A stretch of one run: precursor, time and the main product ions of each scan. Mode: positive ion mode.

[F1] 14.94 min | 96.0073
# m/e  Height
76.9988  4
77.9963  22
86.0050  24
87.0020  100
90.9448  15
96.0078  35

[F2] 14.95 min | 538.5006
# m/e  Height
210.0125  12
395.4874  30
404.4945  14
458.7906  13
477.4750  14
484.5238  11
498.4955  34
498.6756  11
499.9484  11
501.0023  12
501.2757  12
507.4556  14
507.5001  27
508.5139  11
510.0016  100
510.5018  23
519.0087  49
531.9082  13

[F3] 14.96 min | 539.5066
# m/e  Height
95.0071  9
238.9517  7
247.9342  9
279.2430  7
295.7527  7
357.1617  7
369.6633  10
411.9328  12
413.9184  8
436.8674  7
471.7889  10
472.7794  8
493.4739  8
498.4921  41
498.9999  20
507.4952  100
507.7501  7
507.9967  27

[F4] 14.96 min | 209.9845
# m/e  Height
84.9564  100
90.9418  12
125.9841  14
131.0021  11
138.9904  23
142.9549  13
143.9985  49
149.0593  22
152.9012  12
155.9763  11
162.0047  38
167.9889  12
173.0102  14
184.1233  24
185.9638  12
185.9827  12
202.0520  16
207.9884  23

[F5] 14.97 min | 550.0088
# m/e  Height
95.0073  3
113.9669  6
115.9581  27
133.9675  13
229.9212  4
247.9331  10
250.9099  6
299.9254  4
319.9324  7
321.9304  4
470.9868  6
525.9943  7
526.4863  4
526.9915  100
527.4973  28
527.9909  12
536.9943  6
537.9932  5

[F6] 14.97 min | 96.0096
# m/e  Height
77.9966  29
83.0347  2
84.0150  2
86.0046  29
87.0015  100
90.9471  8
93.0192  5
96.0077  54

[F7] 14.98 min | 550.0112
# m/e  Height
76.9342  4
115.9585  11
133.9670  12
182.9666  5
515.5009  5
525.9925  12
526.5016  7
526.9918  100
527.5004  32
528.0007  13
528.9823  5
536.9946  5
537.5067  7
538.5016  81
539.0050  23
539.5053  7
540.5117  10
540.9858  5

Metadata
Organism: Mus musculus
MS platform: maXis
This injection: antibiotics: none; material: feces; extract: ethanol-water (9:1); method: reverse phase C18, ESI positive, maXis Impact HD; strain: C57Bl/6; health: NASH, HCC, no IgA; genotype: Iga knockout; time: 11 months; treatment: high-fat diet
Data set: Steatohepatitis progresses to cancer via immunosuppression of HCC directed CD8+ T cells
